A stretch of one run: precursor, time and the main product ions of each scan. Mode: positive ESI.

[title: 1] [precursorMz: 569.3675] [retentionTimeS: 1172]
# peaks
111.006[50] 121.096[141] 133.102[106] 135.114[48]
163.075[48] 165.054[702] 181.085[195] 183.073[69]
201.123[81] 203.173[47] 229.125[62] 247.132[1000]
248.135[198] 259.239[42] 265.143[216] 266.136[48]
266.169[43] 287.234[170] 305.275[78] 467.296[59]
485.338[64] 515.328[42]

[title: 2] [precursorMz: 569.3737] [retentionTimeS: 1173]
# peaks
83.047[60] 85.066[62] 121.103[111] 123.039[51]
135.119[49] 159.115[35] 165.053[472] 166.056[47]
181.085[256] 183.066[77] 203.175[38] 229.121[55]
247.132[1000] 248.132[185] 259.237[83] 265.143[138]
287.236[80] 288.236[37] 303.232[36] 467.331[34]
485.324[44] 551.387[40]

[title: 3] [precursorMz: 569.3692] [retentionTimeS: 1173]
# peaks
105.068[42] 111.006[67] 121.102[141] 133.101[76]
157.094[39] 165.055[481] 179.064[44] 181.085[277]
183.061[175] 207.124[48] 229.123[62] 247.132[1000]
248.133[178] 259.189[40] 259.249[60] 265.143[89]
287.242[56] 288.238[60] 303.235[61] 305.250[53]
468.300[38] 485.312[76]

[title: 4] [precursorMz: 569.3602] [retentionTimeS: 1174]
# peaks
121.102[77] 133.101[33] 135.128[31] 163.075[38]
165.056[287] 166.051[33] 179.070[31] 181.088[207]
183.064[89] 183.119[34] 187.074[53] 201.131[49]
229.122[66] 247.132[1000] 248.135[150] 259.238[67]
265.144[99] 287.238[40] 303.229[33] 485.314[44]
551.430[30]

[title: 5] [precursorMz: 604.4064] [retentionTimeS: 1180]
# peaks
83.049[102] 99.044[491] 133.103[72] 161.096[63]
165.059[130] 181.083[57] 183.064[412] 189.093[56]
201.144[90] 223.102[56] 229.157[51] 247.131[1000]
248.132[145] 249.185[57] 264.152[83] 265.147[70]
287.236[88] 303.233[289] 304.237[72] 305.249[173]
476.288[56] 569.401[160]

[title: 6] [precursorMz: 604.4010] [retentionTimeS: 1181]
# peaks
99.043[445] 123.046[67] 133.101[83] 134.111[94]
149.091[102] 165.051[241] 165.082[118] 183.065[372]
183.140[78] 189.089[185] 247.132[1000] 248.134[170]
265.145[239] 266.167[89] 269.235[70] 287.234[127]
303.221[154] 303.283[81] 305.242[178] 567.375[73]
569.377[183] 570.393[93]

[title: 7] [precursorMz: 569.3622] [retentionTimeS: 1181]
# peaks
95.081[63] 99.042[65] 109.099[44] 121.102[106]
123.040[45] 133.102[135] 135.117[76] 159.113[43]
165.052[579] 166.061[58] 181.086[185] 183.060[86]
201.122[67] 229.121[98] 247.131[1000] 248.133[188]
249.188[49] 259.248[57] 265.146[115] 287.240[155]
303.220[60] 305.239[83]

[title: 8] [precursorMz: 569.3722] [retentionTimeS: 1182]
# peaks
81.069[49] 83.083[51] 112.011[52] 121.101[130]
133.101[82] 165.054[499] 166.056[52] 167.067[65]
181.083[323] 183.065[87] 183.107[50] 203.177[43]
229.120[58] 247.130[1000] 248.138[146] 259.239[82]
265.144[163] 266.141[48] 287.238[138] 288.238[68]
305.256[57] 569.373[110]

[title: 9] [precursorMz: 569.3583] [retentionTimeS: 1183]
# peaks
93.080[56] 121.098[209] 123.116[56] 133.100[150]
149.133[111] 165.056[504] 166.058[69] 173.142[58]
181.086[266] 182.090[67] 183.065[221] 201.125[83]
203.179[77] 247.132[1000] 248.136[182] 249.145[61]
259.248[118] 260.237[64] 265.144[221] 287.233[189]
303.227[93] 305.246[181]

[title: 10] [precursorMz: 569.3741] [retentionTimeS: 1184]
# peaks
121.099[128] 135.115[107] 165.053[591] 166.054[61]
181.082[265] 183.067[79] 201.148[63] 229.118[129]
247.133[1000] 248.136[184] 249.144[86] 259.235[101]
265.141[190] 266.146[64] 287.234[271] 288.259[58]
304.242[112] 305.277[56] 440.316[66] 468.323[56]
485.310[60] 552.360[59]

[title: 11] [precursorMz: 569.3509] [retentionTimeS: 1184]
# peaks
121.101[145] 135.122[47] 165.054[620] 166.057[60]
181.084[240] 183.066[210] 201.130[67] 221.161[48]
229.124[54] 247.130[1000] 248.132[147] 259.241[63]
260.239[44] 265.142[217] 266.151[74] 287.238[162]
288.278[44] 303.227[106] 305.245[77] 467.307[67]
485.327[44] 551.374[69]

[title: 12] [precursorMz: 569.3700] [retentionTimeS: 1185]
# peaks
83.047[43] 93.068[45] 109.102[51] 121.102[65]
123.040[69] 133.102[69] 149.131[45] 165.055[315]
166.062[51] 181.085[170] 183.069[108] 209.148[67]
229.118[83] 247.132[1000] 248.139[181] 259.240[70]
265.142[152] 266.138[60] 287.240[130] 303.231[55]
305.251[68] 485.326[51]

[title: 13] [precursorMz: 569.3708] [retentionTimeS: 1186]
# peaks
69.069[36] 105.065[42] 109.098[44] 121.101[104]
133.103[57] 135.115[36] 149.133[44] 165.053[394]
179.064[41] 181.087[172] 183.067[109] 229.122[54]
230.120[38] 247.132[1000] 248.138[134] 259.237[49]
265.142[172] 287.234[111] 288.239[70] 301.216[40]
303.239[39] 305.243[69]

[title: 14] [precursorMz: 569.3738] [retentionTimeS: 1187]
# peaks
83.051[61] 95.086[51] 121.101[161] 123.043[84]
123.117[55] 133.098[80] 135.114[88] 163.086[57]
165.055[538] 167.066[72] 181.084[247] 183.063[174]
191.070[51] 229.122[127] 247.134[1000] 248.135[202]
259.245[72] 265.145[253] 287.233[175] 303.249[65]
305.248[104] 467.320[55]

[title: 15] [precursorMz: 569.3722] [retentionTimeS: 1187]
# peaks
83.047[47] 93.066[48] 107.086[48] 121.101[164]
135.116[67] 165.055[412] 166.052[47] 177.160[45]
181.086[198] 181.147[45] 183.063[194] 201.131[60]
247.132[1000] 248.132[151] 259.242[72] 265.141[251]
266.148[50] 287.241[91] 288.237[62] 303.235[81]
305.236[105] 485.326[60]

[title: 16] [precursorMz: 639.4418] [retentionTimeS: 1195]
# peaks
133.100[109] 135.116[54] 149.102[57] 171.134[68]
205.128[65] 209.150[81] 223.163[54] 272.190[51]
285.223[109] 289.224[56] 301.217[180] 303.229[1000]
304.228[251] 305.277[50] 317.203[179] 319.227[236]
320.216[51] 328.234[57] 431.289[54] 603.435[55]
621.439[73]

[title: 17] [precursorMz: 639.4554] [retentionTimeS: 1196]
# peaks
95.085[53] 133.103[90] 149.078[55] 271.220[52]
273.208[53] 285.211[95] 286.220[59] 286.248[80]
301.214[120] 302.219[95] 303.232[1000] 304.231[338]
305.231[79] 311.740[60] 319.224[226] 575.431[54]
587.391[51] 605.458[51] 619.420[51] 621.445[60]
623.455[55] 637.443[76]

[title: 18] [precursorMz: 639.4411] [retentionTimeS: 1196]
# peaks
131.093[53] 133.101[101] 147.109[48] 161.132[41]
169.091[46] 171.160[48] 187.143[42] 189.128[45]
257.214[43] 291.233[59] 300.165[51] 301.216[152]
302.226[62] 303.229[1000] 304.234[234] 305.284[55]
317.220[109] 319.225[228] 320.221[52] 604.492[46]
621.453[151] 622.497[52]

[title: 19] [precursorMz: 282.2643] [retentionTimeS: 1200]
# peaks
67.052[158] 69.070[1000] 71.085[398] 79.053[158]
81.068[344] 83.084[902] 85.101[178] 86.057[233]
93.071[231] 95.085[332] 97.066[206] 97.101[716]
100.076[227] 107.085[176] 109.101[174] 111.078[298]
111.115[222] 114.089[270] 121.103[189] 125.097[191]
128.104[211] 135.118[242]

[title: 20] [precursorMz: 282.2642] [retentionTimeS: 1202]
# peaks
67.053[162] 69.069[1000] 71.086[282] 79.055[148]
81.070[260] 83.085[698] 85.099[170] 86.062[193]
93.070[182] 95.085[319] 97.065[321] 97.101[795]
100.076[263] 107.085[245] 109.101[118] 111.081[188]
111.115[178] 114.091[222] 121.099[206] 125.096[118]
128.106[107] 135.118[164]

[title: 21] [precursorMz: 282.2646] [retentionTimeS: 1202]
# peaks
67.054[162] 69.070[773] 71.085[293] 79.053[194]
81.068[367] 83.050[140] 83.085[1000] 86.060[245]
93.070[230] 95.083[394] 97.066[171] 97.101[761]
100.075[336] 107.085[198] 109.101[200] 111.080[281]
111.118[233] 114.090[316] 121.100[243] 125.094[147]
128.105[141] 135.118[182]

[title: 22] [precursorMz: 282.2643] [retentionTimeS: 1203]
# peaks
67.053[212] 69.070[1000] 71.084[327] 81.069[389]
83.085[967] 85.101[365] 86.060[241] 93.069[224]
95.085[411] 97.065[250] 97.100[552] 100.076[335]
107.086[187] 109.100[161] 111.079[304] 111.116[182]
114.091[274] 121.100[288] 125.096[145] 128.109[173]
135.117[255] 149.132[186]

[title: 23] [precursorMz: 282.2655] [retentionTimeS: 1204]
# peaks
67.055[144] 69.069[1000] 71.087[254] 72.079[107]
79.055[173] 81.069[409] 83.084[944] 85.099[166]
86.060[204] 93.070[325] 95.084[382] 97.065[249]
97.100[804] 100.074[369] 107.084[177] 109.102[122]
111.080[241] 111.117[165] 114.090[277] 121.100[343]
128.106[112] 135.115[256]

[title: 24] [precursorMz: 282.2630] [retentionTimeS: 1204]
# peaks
69.070[1000] 71.086[329] 72.084[109] 79.052[163]
81.069[245] 83.049[182] 83.084[914] 86.059[263]
93.069[219] 95.084[401] 97.065[248] 97.100[669]
100.074[378] 107.086[311] 109.103[108] 111.078[203]
111.114[188] 114.091[248] 121.104[210] 125.094[148]
128.105[124] 135.117[119]

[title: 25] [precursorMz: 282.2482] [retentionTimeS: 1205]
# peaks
67.056[209] 69.069[1000] 71.086[256] 79.052[147]
81.068[334] 83.086[852] 85.104[101] 86.059[132]
93.069[270] 95.085[387] 97.065[311] 97.101[596]
100.076[337] 107.084[429] 109.098[165] 111.079[123]
111.114[183] 114.092[312] 121.104[146] 125.096[114]
135.115[293] 149.135[112]

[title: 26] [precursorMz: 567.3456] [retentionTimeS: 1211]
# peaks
83.047[136] 95.084[57] 99.044[66] 121.102[108]
123.043[124] 133.099[207] 135.084[60] 135.115[73]
165.055[278] 183.071[67] 209.149[81] 227.108[52]
229.124[88] 247.133[1000] 248.132[107] 249.131[50]
265.144[209] 285.225[86] 303.223[123] 305.261[52]
465.302[51] 465.360[49]

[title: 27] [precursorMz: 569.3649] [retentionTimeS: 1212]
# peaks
91.052[63] 119.085[58] 121.099[124] 133.104[57]
135.111[93] 143.077[56] 165.052[446] 165.113[58]
166.058[143] 183.066[127] 209.150[123] 229.123[66]
247.133[1000] 247.192[118] 248.134[142] 265.142[144]
265.196[59] 287.240[95] 295.184[60] 303.220[60]
305.249[247] 306.247[75]

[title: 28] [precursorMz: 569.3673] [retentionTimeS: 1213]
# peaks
85.067[86] 121.101[157] 123.044[101] 133.098[109]
135.120[88] 149.126[63] 151.071[58] 165.055[453]
166.063[81] 172.133[56] 177.180[57] 183.065[165]
183.179[57] 201.123[77] 209.150[112] 247.134[1000]
248.135[263] 265.142[158] 287.236[65] 303.230[112]
304.247[104] 305.245[149]

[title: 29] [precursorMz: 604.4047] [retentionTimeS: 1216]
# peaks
71.047[114] 95.017[90] 99.044[304] 111.114[78]
133.107[177] 135.112[117] 165.054[352] 167.073[130]
183.064[506] 209.149[107] 247.132[1000] 248.143[204]
249.142[135] 264.159[120] 265.149[161] 287.232[153]
303.228[550] 304.231[182] 305.242[348] 551.376[153]
569.375[281] 570.392[134]

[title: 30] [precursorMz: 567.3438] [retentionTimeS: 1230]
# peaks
93.066[100] 99.048[54] 121.101[191] 123.042[181]
133.101[460] 134.110[56] 153.120[51] 165.054[653]
166.058[72] 171.149[49] 183.062[97] 195.135[51]
201.124[73] 219.135[50] 229.121[155] 247.130[1000]
248.132[200] 265.146[133] 303.228[287] 367.442[51]
431.678[61]

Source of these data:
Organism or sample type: Eremophila rotundifolia
MS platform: micrOTOF-Q II
Phylogenetic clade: h11
Material: leaf extract
Setting: eremean
Title: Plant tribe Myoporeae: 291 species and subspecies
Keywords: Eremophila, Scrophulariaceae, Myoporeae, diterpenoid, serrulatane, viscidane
